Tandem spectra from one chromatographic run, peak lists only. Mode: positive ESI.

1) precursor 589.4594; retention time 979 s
TOP (50-100%): 531.4567
HIGH (20-50%): 307.3673, 571.4908, 572.5698
MID (5-20%): 291.3523, 401.2626, 443.2806, 459.4396, 504.2142, 517.2574, 521.6135, 528.5995, 529.5536, 570.7239, 580.6594
LOW (0-5%): 147.9844, 223.9890, 321.1974, 330.6677, 389.3957, 391.3497, 445.6870, 471.9772, 477.3887, 505.2136, 507.3104, 515.3531, 557.6104

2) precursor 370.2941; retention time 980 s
TOP (50-100%): 123.0124, 361.3355
HIGH (20-50%): 154.1399, 199.0671
MID (5-20%): 81.0412, 98.0817, 217.1440, 221.9315, 257.2308, 339.1456
LOW (0-5%): 95.0373, 121.0297, 135.1392, 175.0861, 192.0458, 200.8314, 204.1451, 219.0677, 233.2690, 243.1962, 244.2252, 259.2442, 309.2083, 310.3127, 311.2725, 314.3308, 352.2945, 362.3390

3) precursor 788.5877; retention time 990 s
TOP (50-100%): 184.0729
MID (5-20%): 502.3273
LOW (0-5%): 90.0498, 209.7837, 331.8319, 429.3206, 450.1440, 621.6874, 632.5815, 646.7968, 745.5898

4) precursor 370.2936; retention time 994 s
TOP (50-100%): 123.0306, 370.2882
HIGH (20-50%): 154.0802, 198.9863
MID (5-20%): 98.0968, 135.0684, 217.2372, 339.2261, 361.3305
LOW (0-5%): 95.1060, 121.0723, 147.0488, 149.0942, 161.0518, 162.0502, 189.2061, 192.9840, 215.0325, 231.2850, 243.1877, 287.2793, 310.0796, 352.3692

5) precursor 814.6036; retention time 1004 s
TOP (50-100%): 184.0731
HIGH (20-50%): 631.4703
MID (5-20%): 146.9817, 609.4789, 755.4585, 796.5699, 797.5590
LOW (0-5%): 119.8889, 167.9478, 293.3023, 326.8922, 441.9591, 586.6774, 639.3973

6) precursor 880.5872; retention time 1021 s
TOP (50-100%): 184.0730
MID (5-20%): 502.3266, 526.3270, 576.2498, 600.2523, 820.5184
LOW (0-5%): 124.9994, 272.0742, 352.1773, 611.8984, 663.3311, 707.1147, 806.5452, 844.4954

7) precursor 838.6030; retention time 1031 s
TOP (50-100%): 653.4738, 778.4624
HIGH (20-50%): 780.4432
MID (5-20%): 779.4460
LOW (0-5%): 500.2840, 502.2764, 524.3993, 528.3665, 558.2006, 786.3975, 791.6500, 802.2318, 804.5147, 806.4824, 820.5477

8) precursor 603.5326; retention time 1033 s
TOP (50-100%): 263.2930, 319.3552
HIGH (20-50%): 163.0916, 267.2452, 529.5195
MID (5-20%): 133.0486, 135.0801, 137.0559, 145.1356, 147.1148, 149.0615, 150.9781, 161.2100, 175.1645, 177.1355, 189.1270, 191.1245, 245.1840, 301.2814, 325.3718, 341.3870, 547.5771, 586.5318
LOW (0-5%): 123.0248, 201.1423, 203.1389, 277.3131, 585.7797

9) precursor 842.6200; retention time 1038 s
TOP (50-100%): 804.3641
HIGH (20-50%): 784.5795, 805.4323
MID (5-20%): 502.2859, 783.9359
LOW (0-5%): 542.2731, 600.4393, 629.7664, 659.4168, 710.2836, 771.4034, 782.8688, 797.4790, 806.4411, 824.7622, 825.4977

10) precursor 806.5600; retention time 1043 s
TOP (50-100%): 746.4462
HIGH (20-50%): 183.9948, 747.3931
MID (5-20%): 622.4397, 623.4182, 745.6235
LOW (0-5%): 621.4343

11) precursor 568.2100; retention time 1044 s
TOP (50-100%): 237.0790, 239.0756
HIGH (20-50%): 238.0795
LOW (0-5%): 311.0973, 313.0952

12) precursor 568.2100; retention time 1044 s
TOP (50-100%): 237.0064, 239.0180
HIGH (20-50%): 238.0149
MID (5-20%): 311.0002, 313.0382, 447.0444
LOW (0-5%): 220.9612, 312.0709, 373.0772, 385.0731, 386.9874, 461.0280, 551.1653

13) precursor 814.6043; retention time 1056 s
TOP (50-100%): 184.0729
MID (5-20%): 796.5750
LOW (0-5%): 120.1257, 129.8435, 176.9692, 243.8185, 285.2297, 483.2278, 500.3084, 530.8824, 797.5745

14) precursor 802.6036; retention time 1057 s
TOP (50-100%): 184.0729
HIGH (20-50%): 146.9816, 619.4656, 619.5283
MID (5-20%): 104.1068, 444.2147, 445.2261, 502.3269, 618.5139, 683.4455, 720.4615, 743.5308
LOW (0-5%): 90.0696, 101.1298, 103.1025, 118.0758, 120.9921, 141.0781, 167.9233, 231.2485, 283.8610, 439.0127, 462.9687, 504.2891, 577.4363

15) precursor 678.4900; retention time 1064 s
TOP (50-100%): 537.4782
MID (5-20%): 535.4724, 536.4749
LOW (0-5%): 95.0851, 97.1008, 109.1010, 121.1009, 184.0731, 209.1899, 210.1933, 253.2507, 254.2549

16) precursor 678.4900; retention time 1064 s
TOP (50-100%): 537.4012
HIGH (20-50%): 536.6048
MID (5-20%): 535.4743

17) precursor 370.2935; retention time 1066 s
TOP (50-100%): 123.0791
HIGH (20-50%): 154.1075, 199.0698
MID (5-20%): 81.1132, 98.1259, 149.0968, 243.2233, 287.2844, 339.3205
LOW (0-5%): 79.0742, 135.0608, 147.0374, 175.1802, 204.1171, 217.1698, 218.2595, 230.1934, 247.2812, 258.2353, 259.2626, 274.2394, 288.3178, 310.1824, 311.2338, 313.3714, 353.1995

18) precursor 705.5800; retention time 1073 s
TOP (50-100%): 184.0730
HIGH (20-50%): 185.0765
MID (5-20%): 186.0773

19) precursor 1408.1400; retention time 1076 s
TOP (50-100%): 703.5894, 704.5476, 887.6188
HIGH (20-50%): 705.5243, 886.7095
MID (5-20%): 888.5702
LOW (0-5%): 685.5302, 686.6378, 717.5859, 718.6207, 886.1044

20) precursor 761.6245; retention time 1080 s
TOP (50-100%): 703.4926, 743.5229
HIGH (20-50%): 184.0969, 526.3237, 576.4206, 620.6978, 621.6727, 634.1190, 702.5790, 719.3365, 744.9006
MID (5-20%): 302.1416, 474.3690, 479.2252, 502.1852, 509.3483, 520.5250, 521.3182, 523.3411, 527.2885, 560.3267, 568.3642, 578.5353, 596.7626, 691.7604, 701.5022, 725.9179, 726.7491

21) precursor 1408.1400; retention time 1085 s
TOP (50-100%): 703.5221, 704.5411, 886.5704, 887.5737
HIGH (20-50%): 705.5289, 888.5724
LOW (0-5%): 685.5322, 686.5813, 717.5062, 718.6498

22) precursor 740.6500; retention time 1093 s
TOP (50-100%): 184.0049
HIGH (20-50%): 184.9781
MID (5-20%): 186.0639, 722.6872
LOW (0-5%): 710.6341

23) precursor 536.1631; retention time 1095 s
TOP (50-100%): 281.0509
HIGH (20-50%): 147.0656, 149.0447, 299.0612, 415.0363
MID (5-20%): 221.0842, 223.0635, 326.9654, 341.0175, 344.9760, 359.0282
LOW (0-5%): 167.0553, 207.0320, 225.0427, 239.0949, 355.0696

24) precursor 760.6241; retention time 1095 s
TOP (50-100%): 577.5621, 701.5540
HIGH (20-50%): 184.0731
MID (5-20%): 146.9816, 185.0766
LOW (0-5%): 186.0773, 537.5696, 555.5800, 760.6291

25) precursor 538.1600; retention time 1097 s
TOP (50-100%): 149.0446, 281.0509, 283.0481, 417.0343
HIGH (20-50%): 147.0655, 282.0514, 299.0610, 301.0587, 343.0153
MID (5-20%): 149.0622, 150.0435, 151.0413, 221.0841, 223.0663, 225.0571, 300.0617, 326.9652, 327.9664, 328.9629, 341.0176, 342.0180, 344.9752, 346.9738, 361.0261, 415.0352, 416.0371, 505.1043
LOW (0-5%): 167.0551

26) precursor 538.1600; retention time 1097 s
TOP (50-100%): 520.9662
HIGH (20-50%): 504.9996
MID (5-20%): 280.9640, 281.9818, 282.9839
LOW (0-5%): 301.0256, 503.9704

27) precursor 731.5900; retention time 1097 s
TOP (50-100%): 184.0730
HIGH (20-50%): 185.0767
MID (5-20%): 186.0773, 237.0790, 238.0796
LOW (0-5%): 124.9995

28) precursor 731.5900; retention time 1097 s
TOP (50-100%): 183.9994, 682.1464
HIGH (20-50%): 184.9940
MID (5-20%): 186.0652, 237.0031, 681.1891, 713.5163
LOW (0-5%): 238.0921

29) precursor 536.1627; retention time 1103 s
TOP (50-100%): 281.0508
HIGH (20-50%): 147.0654, 149.0446, 299.0612, 415.0361
MID (5-20%): 221.0842, 223.0635, 326.9652, 341.0174, 344.9758, 359.0284
LOW (0-5%): 167.0554, 239.0945, 355.0692, 503.1072

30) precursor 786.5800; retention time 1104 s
TOP (50-100%): 184.0731
HIGH (20-50%): 185.0766, 186.0774
MID (5-20%): 187.0810
LOW (0-5%): 124.9996, 645.4849

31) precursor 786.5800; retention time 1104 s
TOP (50-100%): 183.9590
HIGH (20-50%): 184.9553, 185.9718
MID (5-20%): 186.9471, 645.3755, 743.3713

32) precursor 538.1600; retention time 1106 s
TOP (50-100%): 149.0445, 281.0508, 283.0478, 417.0338
HIGH (20-50%): 147.0654, 282.0510, 299.0608, 301.0586, 328.9628, 343.0153
MID (5-20%): 148.0646, 149.0622, 150.0434, 151.0415, 221.0838, 223.0655, 300.0613, 326.9632, 327.9654, 341.0190, 342.0166, 344.9757, 345.9760, 346.9735, 361.0262, 415.0357, 416.0353
LOW (0-5%): 222.0842

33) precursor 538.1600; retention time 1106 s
TOP (50-100%): 521.0106
HIGH (20-50%): 505.0130
MID (5-20%): 280.9761, 281.9565, 283.0343
LOW (0-5%): 301.0100, 504.0500, 519.5818

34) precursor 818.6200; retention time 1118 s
TOP (50-100%): 184.0455, 760.6303
HIGH (20-50%): 780.6866
MID (5-20%): 759.7020, 780.0787, 781.6602
LOW (0-5%): 532.3267, 761.2793, 800.8002, 801.8042

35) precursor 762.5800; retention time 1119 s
TOP (50-100%): 184.0730
HIGH (20-50%): 185.0766, 186.0774
MID (5-20%): 187.0810
LOW (0-5%): 124.9995, 188.0821

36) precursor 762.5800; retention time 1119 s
TOP (50-100%): 183.9583, 184.9755, 186.0070
MID (5-20%): 186.9921
LOW (0-5%): 188.0011, 499.3256

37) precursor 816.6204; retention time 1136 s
TOP (50-100%): 184.0273
HIGH (20-50%): 758.6129
MID (5-20%): 502.3520, 550.3365, 674.9017, 675.6409, 757.4077, 799.6102
LOW (0-5%): 327.3011, 504.4492, 505.4540, 541.3837, 557.3297, 631.6689, 773.6205, 816.6199

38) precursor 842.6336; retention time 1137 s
TOP (50-100%): 184.0732, 659.5016
HIGH (20-50%): 146.9816
MID (5-20%): 113.0663, 192.1691, 210.8638, 223.1586, 374.0447, 433.4722, 443.4886, 531.5834, 637.5075, 783.4663
LOW (0-5%): 121.9577, 137.8812, 593.2762, 765.9171

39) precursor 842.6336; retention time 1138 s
TOP (50-100%): 783.3763, 784.4848
MID (5-20%): 659.3405
LOW (0-5%): 184.0910, 502.2360, 657.6675, 782.5425

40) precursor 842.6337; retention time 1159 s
TOP (50-100%): 784.5192
HIGH (20-50%): 783.5079
MID (5-20%): 184.1523

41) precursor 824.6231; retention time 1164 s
TOP (50-100%): 544.3201, 765.5726, 766.5106
HIGH (20-50%): 184.0854
MID (5-20%): 184.9516, 198.1695, 526.2621, 700.3994, 764.5268, 792.6804, 806.6473, 807.7621
LOW (0-5%): 255.0905, 462.2335, 528.2277, 570.3605, 604.4503, 639.7817, 641.5034, 649.5675, 689.4155, 697.1010, 767.6650, 788.5974, 790.4441

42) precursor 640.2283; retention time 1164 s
TOP (50-100%): 237.0898
MID (5-20%): 311.1104, 371.0668, 385.1798
LOW (0-5%): 207.1146, 355.0898, 369.1113, 459.1729

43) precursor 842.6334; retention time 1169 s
TOP (50-100%): 783.4083, 784.6454
MID (5-20%): 183.9406, 458.3811, 462.3742, 478.2800, 528.4552, 657.6348, 659.5223, 701.5714, 806.5822, 810.7938, 818.8053, 824.9073
LOW (0-5%): 184.9065, 385.2762, 459.2148, 508.4025, 532.4171, 600.3143, 607.8495, 680.6702, 714.2595, 719.7017, 766.7630, 786.6038, 790.6056, 807.6267

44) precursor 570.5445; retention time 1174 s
TOP (50-100%): 225.1898, 272.2911
HIGH (20-50%): 254.2274
MID (5-20%): 121.0396, 123.0295, 125.0750, 135.1178, 137.0508, 149.1322, 207.2291, 273.1779, 371.1783, 496.4898, 553.3516
LOW (0-5%): 144.0561, 151.0711, 153.0321, 154.0750, 158.1770, 163.2064, 167.1000, 173.1622, 184.1414, 195.1127, 281.2576, 283.2927, 299.2274, 514.6651

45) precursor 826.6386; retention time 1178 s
TOP (50-100%): 767.3678, 768.6038
HIGH (20-50%): 184.1030
MID (5-20%): 185.0298, 279.1953, 288.1014, 463.2206, 464.3318, 574.2746, 601.5789, 627.4001, 641.6161, 664.5574, 693.4941, 790.6526, 793.6346, 794.6226, 806.6232, 808.5699
LOW (0-5%): 186.0373, 268.2137, 462.3906, 564.1685, 570.3414, 590.3405, 626.3295, 685.7003, 807.5963

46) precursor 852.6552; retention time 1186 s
TOP (50-100%): 794.5371
HIGH (20-50%): 792.5005, 793.4742
MID (5-20%): 464.2408, 465.1937, 490.4034, 669.6891, 711.5600, 791.4496, 795.4309, 817.5078, 820.4291
LOW (0-5%): 183.9235, 283.3058, 391.0314, 572.2526, 629.5119, 735.4011, 752.5912, 763.5048, 774.3812, 776.7607, 819.5504, 832.3909

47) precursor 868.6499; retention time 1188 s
TOP (50-100%): 810.6594
MID (5-20%): 490.4499, 809.5283
LOW (0-5%): 554.3387, 786.5602, 808.8514, 818.5291

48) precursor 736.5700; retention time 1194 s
TOP (50-100%): 184.0096
HIGH (20-50%): 185.0071
MID (5-20%): 186.0096

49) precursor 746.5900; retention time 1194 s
TOP (50-100%): 184.0196
HIGH (20-50%): 185.0311, 703.4068
MID (5-20%): 186.0189, 605.4218
LOW (0-5%): 386.2056, 481.2643, 623.5133

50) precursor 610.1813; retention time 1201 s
TOP (50-100%): 355.0693
HIGH (20-50%): 221.0841, 281.0509
MID (5-20%): 147.0655, 149.0447, 239.0948, 266.9987, 285.0094, 299.0612, 400.9840, 415.0362
LOW (0-5%): 326.9653, 344.9758, 418.9947, 489.0548

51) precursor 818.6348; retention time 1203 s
TOP (50-100%): 760.5333
MID (5-20%): 183.9736, 677.6309, 759.5378

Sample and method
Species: Homo sapiens
MS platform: LTQ Velos ETD
Study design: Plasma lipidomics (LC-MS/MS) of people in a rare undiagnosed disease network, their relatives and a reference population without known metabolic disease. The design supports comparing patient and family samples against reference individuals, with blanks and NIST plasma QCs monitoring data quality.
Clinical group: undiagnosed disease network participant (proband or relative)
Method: LC-MS/MS lipidomics positive mode
Material: blood plasma
Title: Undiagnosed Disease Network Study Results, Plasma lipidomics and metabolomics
